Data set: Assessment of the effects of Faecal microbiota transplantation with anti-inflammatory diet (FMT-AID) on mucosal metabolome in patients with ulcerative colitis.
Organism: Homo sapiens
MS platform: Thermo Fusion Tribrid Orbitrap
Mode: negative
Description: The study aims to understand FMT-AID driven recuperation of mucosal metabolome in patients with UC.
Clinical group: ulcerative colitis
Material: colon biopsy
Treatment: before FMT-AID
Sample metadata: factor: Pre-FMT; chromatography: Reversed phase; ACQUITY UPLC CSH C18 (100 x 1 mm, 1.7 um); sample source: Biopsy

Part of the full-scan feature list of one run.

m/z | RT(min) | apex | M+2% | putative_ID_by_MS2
112.9856 | 0.28 | 1.4e6 | - | C2F3O2-
91.0036 | 0.31 | 2.2e6 | - |
116.9285 | 0.31 | 1.6e6 | - |
116.9285 | 0.37 | 1.5e6 | - |
112.9856 | 0.37 | 1.3e6 | - | C2F3O2-
96.9601 | 0.37 | 1.2e6 | - |
89.0243 | 0.40 | 1.3e6 | - |
158.9785 | 0.45 | 2.2e6 | 54 |
89.0244 | 0.48 | 1.0e6 | - |
115.9207 | 0.48 | 6.3e5 | - |
148.9498 | 0.48 | 4.2e5 | - |
304.9097 | 0.48 | 3.7e5 | - |
175.9688 | 0.48 | 3.3e5 | - |
275.9066 | 0.48 | 3.1e5 | - |
272.9597 | 0.51 | 4.1e6 | - |
174.9562 | 0.51 | 3.2e6 | 1 |
288.9372 | 0.51 | 1.7e6 | - |
130.9837 | 0.51 | 1.0e6 | 13 |
159.9795 | 0.51 | 9.9e5 | - |
402.9179 | 0.51 | 4.3e5 | - |
386.9405 | 0.51 | 3.8e5 | - |
226.9664 | 0.54 | 3.0e6 | 14 |
294.9542 | 0.54 | 1.5e6 | 14 |
362.9420 | 0.54 | 1.4e6 | - |
378.9164 | 0.54 | 1.1e6 | - |
128.9595 | 0.54 | 8.3e5 | - |
310.9293 | 0.54 | 6.4e5 | - |
242.9439 | 0.54 | 5.9e5 | - |
394.8910 | 0.54 | 4.6e5 | - |
112.9870 | 0.54 | 3.6e5 | - | C2F3O2-
112.9856 | 0.60 | 1.8e7 | 1 |
248.9611 | 0.60 | 5.8e6 | - |
264.9351 | 0.60 | 4.5e6 | - |
332.9229 | 0.60 | 3.7e6 | - |
348.8969 | 0.60 | 2.7e6 | - |
316.9488 | 0.60 | 2.5e6 | - |
180.9733 | 0.60 | 2.5e6 | - |
416.8846 | 0.60 | 2.3e6 | - |
484.8722 | 0.60 | 2.0e6 | - |
280.9092 | 0.60 | 1.9e6 | - |
400.9106 | 0.60 | 1.9e6 | - |
500.8462 | 0.60 | 1.5e6 | - |
432.8585 | 0.60 | 1.2e6 | - |
364.8708 | 0.60 | 1.1e6 | - |
196.9473 | 0.60 | 9.5e5 | - |
384.9366 | 0.60 | 7.4e5 | - |
213.0860 | 0.60 | 3.4e5 | - |
130.9577 | 0.60 | 3.3e5 | - |
173.1046 | 0.63 | 1.8e6 | - | C6H13N4O2-
241.0924 | 0.63 | 9.3e5 | - |
222.0501 | 0.63 | 6.0e5 | - |
225.0619 | 0.66 | 8.0e6 | - |
140.0119 | 0.66 | 5.1e6 | - |
154.0623 | 0.66 | 3.0e6 | - |
284.0994 | 0.66 | 3.0e6 | - |
207.9995 | 0.66 | 1.5e6 | - |
124.0074 | 0.69 | 5.7e7 | 5 | C2H7NO3S [M-H]-
118.0510 | 0.69 | 6.8e6 | - | C4H9NO3 [M-H]-
179.0562 | 0.69 | 3.1e6 | - |
249.0219 | 0.69 | 2.8e6 | - | C4H13N2O6S2-
304.0714 | 0.69 | 2.4e6 | - |
293.0432 | 0.69 | 2.2e6 | - |
228.0646 | 0.69 | 1.5e6 | - | C6H15NO6P-
279.0275 | 0.69 | 1.3e6 | - |
287.0091 | 0.69 | 1.2e6 | - |
131.0463 | 0.69 | 1.2e6 | - |
320.0759 | 0.69 | 1.0e6 | - |
189.0518 | 0.69 | 9.6e5 | - |
309.0171 | 0.69 | 9.2e5 | - |
127.0513 | 0.69 | 7.6e5 | - |
239.0170 | 0.69 | 6.7e5 | - |
168.0432 | 0.69 | 6.5e5 | - |
146.0422 | 0.69 | 4.9e5 | - |
295.0014 | 0.69 | 4.3e5 | - |
125.0066 | 0.69 | 4.0e5 | - |
79.9573 | 0.69 | 3.8e5 | - |
214.0489 | 0.69 | 3.1e5 | - |
219.0624 | 0.69 | 2.9e5 | - |
263.0350 | 0.72 | 1.5e7 | 2 |
128.0353 | 0.72 | 1.1e7 | - |
147.0489 | 0.72 | 6.9e6 | - |
293.0671 | 0.72 | 5.1e6 | - |
292.0707 | 0.72 | 3.4e6 | - |
174.0885 | 0.72 | 2.4e6 | - |
337.0743 | 0.72 | 2.3e6 | - |
336.0779 | 0.72 | 2.3e6 | - |
102.0561 | 0.72 | 2.0e6 | - |
205.0525 | 0.72 | 1.8e6 | - |
380.0850 | 0.72 | 1.6e6 | - |
131.0828 | 0.72 | 1.4e6 | - |
381.0813 | 0.72 | 1.3e6 | - |
315.0817 | 0.72 | 1.3e6 | - |
232.0616 | 0.72 | 1.2e6 | - |
301.0660 | 0.72 | 1.2e6 | - |
172.0424 | 0.72 | 1.2e6 | - |
115.0037 | 0.72 | 1.2e6 | - |
260.0567 | 0.72 | 1.0e6 | - |
146.0491 | 0.72 | 9.3e5 | - |
319.0636 | 0.72 | 9.0e5 | - |
249.0599 | 0.72 | 8.7e5 | - |
